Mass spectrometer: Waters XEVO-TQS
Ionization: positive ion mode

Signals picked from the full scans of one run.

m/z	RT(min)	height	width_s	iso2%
112.853	6.77	3.1e6	11	-
87.955	6.77	3.0e6	15	-
144.664	6.77	2.8e6	7	-
283.235	6.77	2.8e6	14	-
227.294	6.77	2.4e6	12	-
84.819	6.80	2.8e6	8	-
143.063	6.82	3.7e6	14	-
87.379	6.82	3.6e6	24	-
115.925	6.82	3.5e6	21	-
142.487	6.82	2.7e6	12	-
150.232	6.82	2.3e6	10	-
127.638	6.83	3.7e6	15	-
165.273	6.83	3.6e6	10	-
103.956	6.83	2.4e6	8	-
199.068	6.85	3.3e6	15	-
115.733	6.85	3.0e6	38	-
227.166	6.87	3.5e6	14	-
97.556	6.87	2.9e6	22	-
127.574	6.88	3.0e6	6	-
99.284	6.88	2.8e6	12	-
144.472	6.92	3.7e6	10	-
143.639	6.92	3.7e6	10	-
149.656	6.92	3.6e6	7	-
141.143	6.93	3.8e6	10	-
117.589	6.93	3.7e6	17	-
200.220	6.93	3.6e6	23	-
118.870	6.93	2.8e6	7	-
58.449	6.93	2.8e6	10	-
95.380	6.93	2.8e6	7	-
145.112	6.95	2.7e6	11	-
117.525	6.95	2.6e6	7	-
124.182	6.97	3.6e6	11	-
149.272	6.97	3.3e6	11	-
199.388	6.97	3.3e6	29	-
101.908	6.97	2.9e6	5	-
110.485	6.97	2.8e6	16	-
118.998	6.97	2.8e6	21	-
149.720	6.97	2.7e6	14	-
164.377	6.98	3.8e6	58	-
116.053	6.98	3.7e6	7	-
144.728	7.00	3.6e6	34	-
226.910	7.00	3.5e6	37	-
199.132	7.00	3.0e6	10	-
227.102	7.00	3.0e6	11	-
88.147	7.00	2.7e6	10	-
144.152	7.00	2.6e6	8	-
178.778	7.00	2.6e6	17	-
142.551	7.02	3.3e6	20	-
144.600	7.03	3.6e6	51	-
218.974	7.03	3.0e6	7	-
300.388	7.05	3.5e6	19	-
144.024	7.05	3.4e6	12	-
129.814	7.05	3.0e6	9	-
143.832	7.07	3.3e6	16	-
104.020	7.07	3.1e6	10	-
143.639	7.07	2.9e6	9	-
226.718	7.07	2.8e6	16	-
133.591	7.07	2.7e6	17	-
193.884	7.07	2.6e6	7	-
103.892	7.07	2.6e6	12	-
127.574	7.08	3.5e6	16	-
181.915	7.08	2.8e6	18	-
118.678	7.08	2.5e6	10	-
85.075	7.08	2.3e6	9	-
161.497	7.10	3.7e6	73	-
98.324	7.10	3.3e6	29	-
172.890	7.10	3.2e6	9	-
144.088	7.12	3.5e6	11	-
164.249	7.13	3.7e6	23	-
226.782	7.13	3.2e6	20	-
121.430	7.17	3.5e6	48	-
301.220	7.17	3.2e6	20	-
97.748	7.17	3.2e6	13	-
143.832	7.18	3.6e6	18	-
144.536	7.18	3.3e6	20	-
121.302	7.18	3.3e6	40	-
149.720	7.18	3.1e6	9	-
96.404	7.18	3.0e6	10	-
84.755	7.18	2.9e6	4	-
172.698	7.18	2.5e6	8	-
163.481	7.20	3.5e6	12	-
133.911	7.20	3.3e6	33	-
129.942	7.20	3.2e6	11	-
140.631	7.20	2.5e6	9	-
150.168	7.22	3.5e6	19	-
177.818	7.24	3.3e6	9	-
123.478	7.24	2.8e6	17	-
118.806	7.24	2.4e6	11	-
199.132	7.25	2.7e6	6	-
226.846	7.27	3.3e6	26	-
133.143	7.27	2.9e6	7	-
127.638	7.29	3.6e6	11	-
60.561	7.29	3.5e6	26	-
115.669	7.29	2.8e6	12	-
128.342	7.29	2.3e6	11	-
117.653	7.30	3.6e6	26	-
227.230	7.30	3.6e6	22	-
98.196	7.30	3.2e6	34	-
117.525	7.30	2.9e6	8	-
116.117	7.30	2.9e6	9	-
